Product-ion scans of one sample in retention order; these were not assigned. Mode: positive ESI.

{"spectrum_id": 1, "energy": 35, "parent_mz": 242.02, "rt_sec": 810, "MZ": [57.60, 153.82, 186.14, 196.96, 200.95, 201.83, 205.32, 212.84, 218.92, 224.20], "i": [6, 21, 12, 63, 100, 6, 7, 11, 4, 26]}

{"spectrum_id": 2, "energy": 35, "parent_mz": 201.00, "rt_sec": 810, "MZ": [155.04, 159.88, 182.99], "i": [9, 100, 4]}

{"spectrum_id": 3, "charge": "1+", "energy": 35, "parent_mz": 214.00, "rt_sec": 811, "MZ": [172.90, 190.36], "i": [100, 2]}

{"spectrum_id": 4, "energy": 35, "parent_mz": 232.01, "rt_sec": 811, "MZ": [186.07, 188.07, 189.83, 191.00, 215.14], "i": [4, 4, 5, 100, 4]}

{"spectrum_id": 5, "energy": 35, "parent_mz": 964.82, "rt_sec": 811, "MZ": [280.61], "i": [100]}

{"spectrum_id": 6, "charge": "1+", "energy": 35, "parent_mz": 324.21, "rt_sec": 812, "MZ": [243.03, 268.33, 269.27, 279.00, 280.10, 307.37, 310.09, 311.90], "i": [3, 34, 100, 3, 2, 3, 4, 2]}

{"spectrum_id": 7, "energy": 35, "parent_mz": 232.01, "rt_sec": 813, "MZ": [184.13, 190.91], "i": [8, 100]}

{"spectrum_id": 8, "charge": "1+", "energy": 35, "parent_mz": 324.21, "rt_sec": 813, "MZ": [253.26, 268.24, 269.22, 279.35, 283.59, 289.02, 296.54, 306.84, 308.81], "i": [2, 19, 100, 3, 3, 3, 2, 10, 4]}

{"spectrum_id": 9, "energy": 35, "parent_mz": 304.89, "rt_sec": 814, "MZ": [182.93, 215.10, 258.85, 263.87, 273.90, 276.90, 280.75, 281.81, 287.03, 292.78, 298.60], "i": [2, 3, 55, 100, 4, 4, 5, 12, 9, 2, 3]}

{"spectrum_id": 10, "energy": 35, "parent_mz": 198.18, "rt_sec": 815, "MZ": [69.00, 71.39, 79.15, 80.92, 82.98, 86.04, 93.09, 94.98, 96.10, 96.98, 100.02, 104.79, 106.87, 109.01, 111.01, 114.16, 121.13, 123.21, 125.02, 126.77, 128.10, 138.74, 153.72, 155.95, 156.88, 170.16, 177.88, 180.10, 181.11], "i": [6, 6, 6, 24, 100, 7, 51, 20, 11, 60, 4, 8, 32, 29, 48, 23, 23, 7, 37, 15, 41, 5, 11, 8, 34, 7, 8, 52, 9]}

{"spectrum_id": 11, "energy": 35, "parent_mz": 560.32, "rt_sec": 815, "MZ": [250.19, 318.75, 451.77, 541.61], "i": [100, 63, 56, 31]}

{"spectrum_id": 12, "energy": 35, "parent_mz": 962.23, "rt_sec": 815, "MZ": [770.86, 785.84], "i": [40, 100]}

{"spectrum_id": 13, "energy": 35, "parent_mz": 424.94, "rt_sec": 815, "MZ": [242.57, 334.92, 341.38, 369.22, 376.59, 384.21, 395.09, 407.73], "i": [16, 35, 58, 30, 38, 100, 45, 47]}

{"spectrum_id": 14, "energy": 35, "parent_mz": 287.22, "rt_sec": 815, "MZ": [146.64, 149.08, 171.11, 175.01, 188.92, 198.90, 217.02, 240.84, 245.62, 257.01, 269.17, 273.55, 277.78], "i": [44, 23, 34, 14, 26, 62, 44, 30, 33, 41, 100, 28, 69]}

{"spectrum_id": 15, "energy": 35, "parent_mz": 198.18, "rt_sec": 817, "MZ": [58.74, 68.94, 70.73, 71.71, 78.84, 80.99, 82.97, 86.13, 93.18, 95.01, 97.05, 98.99, 99.90, 105.86, 107.05, 110.02, 110.96, 113.38, 114.05, 121.08, 122.99, 125.21, 125.96, 128.23, 135.05, 136.89, 137.66, 139.29, 155.91, 156.90, 170.21, 176.79, 177.44, 180.32, 181.19, 188.89], "i": [13, 6, 20, 10, 26, 20, 100, 37, 4, 57, 80, 17, 22, 5, 67, 15, 80, 9, 52, 63, 47, 16, 11, 15, 6, 14, 9, 4, 23, 58, 7, 17, 8, 36, 7, 11]}

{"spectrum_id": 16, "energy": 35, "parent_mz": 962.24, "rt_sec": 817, "MZ": [866.50], "i": [100]}

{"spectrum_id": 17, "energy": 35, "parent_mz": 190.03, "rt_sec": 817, "MZ": [121.06, 121.85, 148.87, 157.95, 159.92, 171.88, 173.11, 175.88], "i": [4, 5, 34, 100, 12, 47, 8, 15]}

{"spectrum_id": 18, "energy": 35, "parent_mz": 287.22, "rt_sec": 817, "MZ": [151.05, 156.10, 174.95, 199.10, 216.93, 241.35, 245.99, 262.53], "i": [14, 15, 20, 100, 9, 22, 45, 47]}

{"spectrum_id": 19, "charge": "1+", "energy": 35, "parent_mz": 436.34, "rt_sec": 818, "MZ": [283.05, 391.08, 391.81, 395.04, 418.94], "i": [3, 100, 4, 8, 4]}

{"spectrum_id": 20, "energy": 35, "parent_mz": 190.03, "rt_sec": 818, "MZ": [73.58, 157.95, 161.98, 172.84, 175.34], "i": [7, 100, 3, 2, 3]}

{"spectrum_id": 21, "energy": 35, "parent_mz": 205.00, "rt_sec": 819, "MZ": [105.05, 114.81, 131.00, 133.03, 148.95, 151.18, 158.92, 161.08, 161.93, 164.09, 170.29, 172.91, 176.87, 181.72, 186.88, 187.82, 190.14], "i": [9, 12, 5, 23, 17, 8, 46, 5, 6, 52, 31, 100, 29, 16, 26, 14, 17]}

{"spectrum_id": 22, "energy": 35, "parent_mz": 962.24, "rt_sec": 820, "MZ": [962.70], "i": [100]}

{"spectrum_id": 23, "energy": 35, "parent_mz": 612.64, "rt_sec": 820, "MZ": [249.88, 263.02, 355.94, 570.67, 585.15, 595.43], "i": [17, 15, 71, 12, 100, 24]}

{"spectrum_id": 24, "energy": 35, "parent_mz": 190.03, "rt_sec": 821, "MZ": [148.88, 157.93, 159.73, 167.24, 171.86], "i": [21, 100, 2, 13, 3]}

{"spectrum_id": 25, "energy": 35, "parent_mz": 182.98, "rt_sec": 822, "MZ": [141.93, 159.62], "i": [100, 3]}

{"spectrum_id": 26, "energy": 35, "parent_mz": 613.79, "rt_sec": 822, "MZ": [332.83, 476.98, 542.54, 557.81, 560.91, 572.48, 584.02, 586.96, 596.77], "i": [13, 37, 14, 91, 100, 18, 17, 25, 40]}

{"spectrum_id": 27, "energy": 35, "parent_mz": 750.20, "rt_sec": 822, "MZ": [375.55, 688.82, 704.59], "i": [26, 100, 16]}

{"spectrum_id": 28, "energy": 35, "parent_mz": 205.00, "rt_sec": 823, "MZ": [133.00, 158.91, 172.89, 177.01, 186.54], "i": [12, 67, 100, 19, 11]}

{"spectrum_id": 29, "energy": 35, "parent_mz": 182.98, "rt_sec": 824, "MZ": [141.89, 159.74], "i": [100, 3]}

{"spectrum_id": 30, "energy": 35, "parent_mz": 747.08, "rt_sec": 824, "MZ": [605.08, 687.91, 729.32, 737.70], "i": [62, 38, 100, 34]}

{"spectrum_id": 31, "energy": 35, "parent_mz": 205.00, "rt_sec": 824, "MZ": [132.73, 137.29, 143.10, 159.21, 163.84, 177.31, 187.02], "i": [11, 13, 21, 100, 14, 26, 25]}

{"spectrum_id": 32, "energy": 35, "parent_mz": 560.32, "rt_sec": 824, "MZ": [499.29, 504.56, 528.00, 560.23], "i": [88, 54, 100, 88]}

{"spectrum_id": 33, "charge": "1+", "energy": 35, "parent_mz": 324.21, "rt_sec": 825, "MZ": [212.09, 268.15], "i": [2, 100]}

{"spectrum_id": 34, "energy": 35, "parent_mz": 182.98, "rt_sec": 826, "MZ": [141.85, 159.87], "i": [100, 3]}

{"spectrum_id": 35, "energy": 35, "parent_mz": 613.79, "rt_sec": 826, "MZ": [473.43, 572.76, 594.92, 595.94, 609.61], "i": [67, 9, 29, 29, 100]}

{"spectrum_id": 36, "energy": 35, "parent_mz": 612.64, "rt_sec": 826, "MZ": [199.00, 378.92, 568.75, 594.46, 612.43], "i": [26, 61, 100, 28, 76]}

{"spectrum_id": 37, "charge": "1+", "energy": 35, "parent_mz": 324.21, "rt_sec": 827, "MZ": [212.17, 268.24], "i": [3, 100]}

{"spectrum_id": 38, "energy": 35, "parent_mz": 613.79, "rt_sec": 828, "MZ": [532.42, 534.13, 538.99, 567.57, 568.32, 572.98, 592.82, 599.78], "i": [56, 43, 100, 46, 29, 45, 79, 21]}

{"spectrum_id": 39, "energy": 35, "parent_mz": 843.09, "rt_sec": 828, "MZ": [328.54, 782.54], "i": [36, 100]}

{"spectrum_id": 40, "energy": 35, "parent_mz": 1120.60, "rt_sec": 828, "MZ": [404.55, 1020.03, 1098.68, 1108.38], "i": [62, 100, 85, 38]}

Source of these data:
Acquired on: LTQ-FT (Thermo Fisher Scientific)
This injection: blank or medium control
Study: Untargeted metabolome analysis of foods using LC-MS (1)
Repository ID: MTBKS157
